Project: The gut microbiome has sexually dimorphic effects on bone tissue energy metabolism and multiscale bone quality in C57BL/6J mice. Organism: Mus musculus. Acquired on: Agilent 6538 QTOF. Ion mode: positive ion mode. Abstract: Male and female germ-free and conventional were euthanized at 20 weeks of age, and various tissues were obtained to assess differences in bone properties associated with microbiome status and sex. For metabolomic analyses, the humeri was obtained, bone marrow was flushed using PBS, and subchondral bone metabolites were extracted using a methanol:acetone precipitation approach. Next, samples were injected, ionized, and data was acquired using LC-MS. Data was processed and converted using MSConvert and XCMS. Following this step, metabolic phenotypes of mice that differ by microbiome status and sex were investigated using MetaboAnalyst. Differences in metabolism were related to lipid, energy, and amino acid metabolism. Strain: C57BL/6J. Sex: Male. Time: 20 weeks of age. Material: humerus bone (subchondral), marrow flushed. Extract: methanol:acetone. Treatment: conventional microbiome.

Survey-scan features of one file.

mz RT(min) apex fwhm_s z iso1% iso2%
133.008 19.46 1.6e3 37 - - -
110.067 19.46 1.5e3 30 - - -
243.936 19.46 1.2e3 18 - - -
111.965 19.49 1.7e3 80 - - -
301.134 19.51 1.9e3 38 - - -
111.943 19.51 1.8e3 19 - - -
121.968 19.51 1.6e3 53 - - -
108.961 19.53 2.8e3 11 - - -
138.961 19.53 1.6e3 22 - - -
193.928 19.56 2.0e3 11 - - -
138.994 19.58 3.1e3 238 - - -
138.097 19.58 2.2e3 12 - - -
217.097 19.60 3.8e3 11 - - -
126.965 19.60 2.1e3 20 - - -
231.900 19.60 1.1e3 22 - - -
116.928 19.62 3.9e3 151 - - -
208.906 19.62 2.3e3 35 - - -
176.986 19.65 1.7e3 61 - - -
153.000 19.65 1.4e3 11 - - -
142.958 19.65 1.4e3 38 - - -
167.913 19.65 1.2e3 12 - - -
130.982 19.67 2.2e3 14 - - -
100.074 19.67 1.9e3 16 - - -
130.962 19.67 1.4e3 45 - - -
136.057 19.69 3.4e3 157 - - -
124.986 19.69 1.3e3 15 - - -
172.856 19.76 1.4e3 26 - - -
291.187 19.76 1.3e3 11 - - -
146.077 19.76 1.2e3 20 - - -
177.950 19.76 1.2e3 16 - - -
217.103 19.78 3.7e3 48 - - -
158.972 19.78 2.9e3 95 - - -
111.965 19.78 1.6e3 33 - - -
245.095 19.78 1.5e3 16 - - -
105.940 19.78 1.4e3 26 - - -
109.099 19.78 1.4e3 12 - - -
204.889 19.78 1.3e3 11 - - -
124.963 19.81 5.4e3 218 - - -
150.929 19.81 1.8e3 68 - - -
147.087 19.83 1.7e3 41 - - -
381.291 19.83 1.2e3 11 - - -
110.970 19.87 1.4e3 12 - - -
123.027 19.87 1.3e3 26 - - -
148.906 19.90 1.7e3 11 - - -
137.102 19.90 1.3e3 10 - - -
120.952 19.92 1.5e3 11 - - -
244.915 19.94 2.5e3 33 - - -
176.926 19.96 5.6e3 170 - - -
125.087 19.96 2.1e3 33 - - -
161.977 19.96 2.1e3 34 - - -
126.961 19.96 1.8e3 18 - - -
120.949 19.96 1.8e3 25 - - -
133.908 19.96 1.3e3 37 - - -
195.909 19.99 3.7e3 144 - - -
138.097 19.99 1.9e3 22 - - -
134.940 20.01 2.4e3 166 - - -
156.957 20.01 1.5e3 46 - - -
250.174 20.01 1.2e3 19 - - -
1543.935 20.01 1.2e3 46 - - -
285.276 20.03 2.5e3 59 - - -
167.913 20.03 1.5e3 12 - - -
193.972 20.03 1.4e3 42 - - -
193.928 20.06 2.5e3 23 - - -
145.925 20.06 1.6e3 29 - - -
117.931 20.08 3.8e3 176 - - -
126.997 20.08 1.8e3 60 - - -
425.210 20.08 1.4e3 34 - - -
178.024 20.10 1.5e3 19 - - -
305.148 20.10 1.1e3 12 - - -
108.077 20.10 1.1e3 11 - - -
120.964 20.12 5.6e3 11 - - -
161.981 20.12 1.7e3 16 - - -
110.970 20.12 1.6e3 44 - - -
135.001 20.12 1.2e3 12 - - -
138.961 20.12 1.2e3 12 - - -
130.922 20.15 4.1e3 169 - - -
128.960 20.15 1.7e3 15 - - -
130.962 20.15 1.2e3 23 - - -
193.923 20.19 2.2e3 30 - - -
126.062 20.19 1.3e3 11 - - -
121.968 20.21 1.2e3 14 - - -
118.907 20.24 3.0e3 59 - - -
134.891 20.24 1.8e3 7 - - -
148.906 20.24 1.1e3 10 - - -
123.112 20.26 2.5e3 15 - - -
100.074 20.26 1.5e3 19 - - -
100.939 20.28 5.4e3 15 - - -
285.271 20.30 1.9e3 22 - - -
215.083 20.30 1.4e3 29 - - -
266.954 20.30 1.1e3 12 - - -
146.077 20.30 9.3e2 8 - - -
214.910 20.33 2.8e3 12 - - -
285.276 20.33 2.0e3 40 - - -
297.164 20.33 1.3e3 34 - - -
204.884 20.35 1.7e3 30 - - -
120.949 20.35 1.5e3 49 - - -
305.239 20.35 1.5e3 23 - - -
269.129 20.35 1.4e3 15 - - -
1559.913 20.35 1.2e3 98 - - -
114.955 20.40 3.6e3 57 - - -
277.210 20.40 1.1e3 14 - - -
164.925 20.42 1.3e3 23 - - -
176.986 20.44 1.8e3 25 - - -
243.936 20.44 1.3e3 8 - - -
150.929 20.46 1.8e3 68 - - -
148.906 20.46 1.6e3 8 - - -
226.901 20.46 1.5e3 27 - - -
110.067 20.46 1.4e3 65 - - -
123.027 20.46 9.2e2 10 - - -
137.106 20.49 1.2e3 11 - - -
178.024 20.51 1.4e3 26 - - -
245.095 20.53 2.0e3 27 - - -
133.908 20.53 1.1e3 14 - - -
218.910 20.53 1.1e3 12 - - -
108.957 20.55 4.0e3 68 - - -
102.951 20.55 2.3e3 59 - - -
134.891 20.55 2.3e3 20 - - -
156.957 20.55 1.5e3 23 - - -
114.088 20.55 1.1e3 22 - - -
1243.958 20.58 2.7e3 245 - - -
220.870 20.58 1.1e3 12 - - -
130.982 20.60 2.3e3 54 - - -
161.977 20.60 2.3e3 63 - - -
146.077 20.60 1.5e3 12 - - -
132.099 20.62 1.6e3 16 - - -
240.958 20.62 1.5e3 15 - - -
138.961 20.62 1.5e3 30 - - -
111.011 20.62 1.1e3 10 - - -
193.991 20.65 2.1e3 144 - - -
231.900 20.65 1.6e3 16 - - -
1543.936 20.65 1.1e3 18 - - -
277.210 20.65 9.4e2 12 - - -
1521.955 20.67 1.7e3 54 - - -
130.155 20.67 1.6e3 15 - - -
240.953 20.69 1.8e3 25 - - -
226.906 20.69 1.1e3 7 - - -
126.961 20.71 1.9e3 11 - - -
105.008 20.71 1.3e3 10 - - -
214.915 20.74 3.2e3 63 - - -
126.124 20.74 1.7e3 65 - - -
145.925 20.74 1.7e3 38 - - -
1259.933 20.74 1.5e3 135 - - -
191.938 20.74 1.5e3 8 - - -
110.974 20.74 1.3e3 22 - - -
126.062 20.76 1.7e3 8 - - -
369.345 20.76 8.8e2 11 - - -
130.978 20.78 1.6e3 5 - - -
193.928 20.80 1.6e3 12 - - -
120.964 20.83 5.9e3 15 - - -
305.239 20.83 1.5e3 18 - - -
239.234 20.83 1.1e3 12 - - -
128.960 20.85 1.5e3 26 - - -
294.896 20.85 1.5e3 98 - - -
116.947 20.85 1.3e3 5 - - -
319.219 20.85 1.1e3 11 - - -
295.188 20.85 1.1e3 10 - - -
132.063 20.87 1.8e3 104 - - -
297.158 20.90 1.2e3 11 - - -
120.968 20.92 5.4e3 7 - - -
193.923 20.92 1.6e3 19 - - -
245.095 20.92 1.3e3 35 - - -
270.912 20.92 1.3e3 33 - - -
135.001 20.92 1.2e3 16 - - -
158.972 20.94 3.6e3 57 - - -
149.901 20.94 2.4e3 74 - - -
130.982 20.94 2.3e3 33 - - -
126.961 20.94 2.1e3 14 - - -
100.074 20.94 1.5e3 16 - - -
110.974 20.94 1.3e3 8 - - -
146.077 20.96 1.7e3 42 - - -
99.998 20.96 1.6e3 26 - - -
130.998 20.99 3.1e3 117 - - -
226.906 20.99 1.6e3 22 - - -
190.927 20.99 1.4e3 22 - - -
110.056 20.99 1.4e3 34 - - -
133.908 20.99 1.4e3 11 - - -
178.024 20.99 1.2e3 22 - - -
111.943 21.01 1.6e3 14 - - -
175.915 21.01 1.5e3 26 - - -
277.210 21.01 1.3e3 56 - - -
167.913 21.01 1.2e3 23 - - -
321.236 21.01 1.0e3 8 - - -
118.907 21.03 2.2e3 11 - - -
158.946 21.03 1.3e3 15 - - -
114.985 21.03 1.1e3 11 - - -
114.951 21.05 4.8e3 22 - - -
176.986 21.05 1.7e3 42 - - -
153.000 21.05 1.4e3 38 - - -
246.857 21.05 1.3e3 29 - - -
120.964 21.08 6.8e3 14 - - -
130.978 21.08 2.2e3 22 - - -
191.938 21.08 1.5e3 26 - - -
126.062 21.10 1.6e3 20 - - -
142.974 21.12 2.7e3 76 - - -
110.956 21.12 1.8e3 12 - - -
156.957 21.12 1.6e3 45 - - -
269.129 21.12 1.2e3 30 - - -
1559.910 21.12 1.1e3 23 - - -
134.988 21.14 2.6e3 30 - - -
149.042 21.17 2.1e3 40 - - -
289.119 21.17 1.2e3 12 - - -
120.078 21.19 1.4e3 26 - - -
143.995 21.19 1.2e3 29 - - -
173.076 21.19 1.2e3 7 - - -
413.261 21.21 3.7e3 109 - - -
130.155 21.21 1.5e3 18 - - -
193.972 21.21 1.4e3 20 - - -
102.053 21.24 2.4e3 86 - - -
100.074 21.24 1.7e3 37 - - -
257.242 21.26 4.4e3 125 - - -
137.102 21.26 1.3e3 16 - - -
425.210 21.28 1.9e3 26 - - -
239.234 21.28 1.5e3 33 - - -
259.125 21.28 1.0e3 12 - - -
217.103 21.30 4.8e3 14 - - -
267.266 21.30 1.4e3 7 - - -
110.056 21.30 1.4e3 29 - - -
105.068 21.30 1.2e3 42 - - -
133.008 21.30 8.7e2 11 - - -
285.271 21.33 3.3e3 30 - - -
353.263 21.33 3.1e3 86 - - -
305.239 21.33 1.5e3 22 - - -
323.221 21.33 1.3e3 11 - - -
128.069 21.33 1.1e3 11 - - -
215.099 21.33 8.8e2 8 - - -
100.085 21.37 1.1e3 14 - - -
291.151 21.37 8.8e2 11 - - -
381.291 21.39 1.8e3 30 - - -
250.174 21.39 1.2e3 25 - - -
126.997 21.39 9.1e2 29 - - -
114.062 21.39 8.0e2 14 - - -
173.076 21.42 1.2e3 7 - - -
205.905 21.42 1.1e3 25 - - -
288.918 21.42 1.1e3 14 - - -
149.021 21.42 9.0e2 18 - - -
231.905 21.44 1.3e3 20 - - -
248.893 21.44 1.3e3 56 - - -
114.088 21.44 1.1e3 14 - - -
126.062 21.49 1.1e3 20 - - -
441.294 21.49 1.0e3 15 - - -
414.266 21.49 9.5e2 14 - - -
111.940 21.51 2.3e3 34 - - -
301.134 21.51 2.3e3 124 - - -
259.108 21.51 1.3e3 23 - - -
262.918 21.51 1.2e3 31 - - -
114.951 21.53 1.8e3 12 - - -
132.099 21.53 1.2e3 49 - - -
259.125 21.53 9.5e2 10 - - -
267.113 21.55 1.3e3 19 - - -
269.129 21.55 8.8e2 14 - - -
1559.912 21.55 8.1e2 29 - - -
126.961 21.58 2.1e3 22 - - -
108.961 21.58 9.1e2 14 - - -
137.106 21.60 2.1e3 19 - - -
319.219 21.64 9.0e2 15 - - -
356.873 21.64 8.4e2 12 - - -
267.119 21.67 1.2e3 15 - - -
414.832 21.67 8.6e2 16 - - -
132.063 21.67 7.3e2 10 - - -
114.088 21.69 1.4e3 23 - - -
146.077 21.69 1.1e3 12 - - -
128.960 21.69 1.1e3 8 - - -
166.128 21.71 1.3e3 20 - - -
115.960 21.71 1.2e3 15 - - -
441.849 21.71 8.5e2 8 - - -
289.125 21.76 1.1e3 8 - - -
106.062 21.76 9.4e2 19 - - -
369.345 21.76 8.6e2 20 - - -
285.276 21.80 1.8e3 15 - - -
120.078 21.80 1.2e3 12 - - -
236.156 21.80 1.2e3 8 - - -
550.620 21.83 1.0e3 8 - - -
124.264 21.85 9.9e2 11 - - -
200.950 21.92 1.9e3 15 - - -
334.879 21.92 1.5e3 16 - - -
124.404 21.94 1.3e3 8 - - -
142.945 21.96 1.9e3 11 - - -
122.141 21.96 9.9e2 12 - - -
441.294 21.98 8.8e2 12 - - -
818.721 22.01 1.6e3 11 - - -
132.099 22.01 1.3e3 8 - - -
362.897 22.03 4.6e3 19 - - -
590.809 22.03 3.3e3 10 - - -
565.779 22.03 1.7e3 16 - - -
675.787 22.03 1.5e3 12 - - -
820.712 22.03 1.5e3 10 - - -
297.164 22.03 1.4e3 61 - - -
252.893 22.03 1.4e3 23 - - -
277.917 22.05 5.8e3 19 - - -
335.872 22.05 5.1e3 20 - - -
505.829 22.05 3.7e3 14 - - -
439.812 22.05 2.1e3 12 - - -
422.846 22.05 1.7e3 7 - - -
122.080 22.05 1.5e3 20 - - -
413.891 22.05 1.4e3 23 - - -
617.824 22.05 1.3e3 8 - - -
223.878 22.05 1.3e3 22 - - -
507.825 22.05 1.3e3 16 - - -
447.872 22.08 2.8e3 12 - - -
478.807 22.08 2.6e3 15 - - -
648.760 22.08 2.5e3 15 - - -
563.787 22.08 2.3e3 16 - - -
393.833 22.08 2.2e3 20 - - -
532.853 22.08 1.7e3 8 - - -
192.941 22.10 5.9e3 20 - - -
420.853 22.10 4.1e3 16 - - -
165.922 22.10 3.1e3 25 - - -
310.855 22.10 2.8e3 14 - - -
337.870 22.10 2.4e3 16 - - -
161.101 22.10 1.9e3 14 - - -
706.718 22.10 1.3e3 8 - - -
250.900 22.12 3.9e3 26 - - -
308.853 22.12 3.5e3 18 - - -
438.194 22.12 2.2e3 10 - - -
354.840 22.12 1.5e3 14 - - -
175.118 22.14 2.7e3 37 - - -
158.066 22.14 1.9e3 31 - - -
153.116 22.17 2.7e3 23 - - -
260.925 22.17 1.9e3 22 - - -
172.089 22.17 1.9e3 30 - - -
124.625 22.17 1.7e3 19 - - -
124.400 22.19 3.8e3 19 - - -
124.419 22.19 3.7e3 10 - - -
174.143 22.19 3.4e3 44 - - -
124.571 22.19 2.3e3 18 - - -
133.072 22.19 2.0e3 31 - - -
269.860 22.19 1.6e3 16 - - -
138.150 22.21 6.3e3 25 - - -
124.505 22.21 2.9e3 15 - - -
138.167 22.21 2.9e3 10 - - -
124.675 22.21 1.7e3 20 - - -
124.637 22.21 1.7e3 15 - - -
318.884 22.21 1.5e3 11 - - -
116.102 22.21 1.5e3 12 - - -
233.906 22.23 3.0e3 20 - - -
124.606 22.23 1.7e3 11 - - -
151.121 22.26 3.7e3 19 - - -
215.083 22.26 2.8e3 30 - - -
215.119 22.26 2.4e3 31 - - -
338.337 22.26 2.3e3 26 - - -
180.147 22.26 1.6e3 12 - - -
259.108 22.28 2.6e3 34 - - -
349.182 22.28 1.7e3 16 - - -
301.134 22.28 1.4e3 15 - - -
175.952 22.30 2.5e3 27 - - -
331.204 22.30 1.7e3 14 - - -
301.895 22.30 1.6e3 7 - - -
206.890 22.33 2.4e3 31 - - -
289.155 22.33 2.3e3 57 - - -
245.127 22.33 2.2e3 16 - - -
464.885 22.33 2.1e3 7 - - -
305.154 22.35 5.7e3 72 - - -
453.164 22.35 2.2e3 15 - - -
369.880 22.35 2.1e3 15 - - -
349.176 22.35 1.9e3 34 - - -
208.886 22.35 1.6e3 8 - - -
311.923 22.37 2.5e3 37 - - -
438.187 22.37 2.4e3 12 - - -
106.955 22.37 2.1e3 14 - - -
336.925 22.39 4.4e3 7 - - -
295.087 22.39 2.2e3 26 - - -
161.106 22.42 2.2e3 25 - - -
550.620 22.44 5.4e3 44 - - -
420.882 22.44 3.9e3 11 - - -
505.852 22.44 2.1e3 22 - - -
379.913 22.46 3.4e3 31 - - -
437.867 22.51 3.2e3 49 - - -
551.624 22.51 2.3e3 31 - - -
296.289 22.51 1.8e3 22 - - -
262.129 22.51 1.8e3 41 - - -
522.586 22.53 3.6e3 25 - - -
162.992 22.53 3.3e3 29 - - -
368.417 22.53 2.8e3 45 - - -
133.956 22.53 2.7e3 45 - - -
268.257 22.53 2.1e3 12 - - -
198.125 22.55 4.5e3 72 - - -
124.260 22.55 2.5e3 27 - - -
285.329 22.58 4.0e3 61 - - -
213.144 22.58 2.9e3 16 - - -
213.139 22.60 2.7e3 48 - - -
573.840 22.60 2.6e3 37 - - -
284.907 22.60 2.5e3 23 - - -
227.158 22.60 2.5e3 22 - - -
557.874 22.62 2.3e3 22 - - -
410.847 22.62 2.1e3 31 - - -
124.338 22.62 2.0e3 11 - - -
447.894 22.64 4.1e3 95 - - -
489.882 22.64 2.3e3 41 - - -
394.876 22.67 2.1e3 14 - - -
515.882 22.69 3.6e3 91 - - -
709.819 22.69 2.8e3 34 - - -
651.855 22.69 2.8e3 33 - - -
641.825 22.69 2.5e3 29 - - -
625.854 22.71 2.9e3 35 - - -
693.843 22.71 2.9e3 65 - - -
124.160 22.73 3.8e3 34 - - -
777.799 22.73 3.0e3 45 - - -
558.852 22.73 2.1e3 14 - - -
786.826 22.76 2.0e3 12 - - -
421.896 22.76 1.8e3 12 - - -
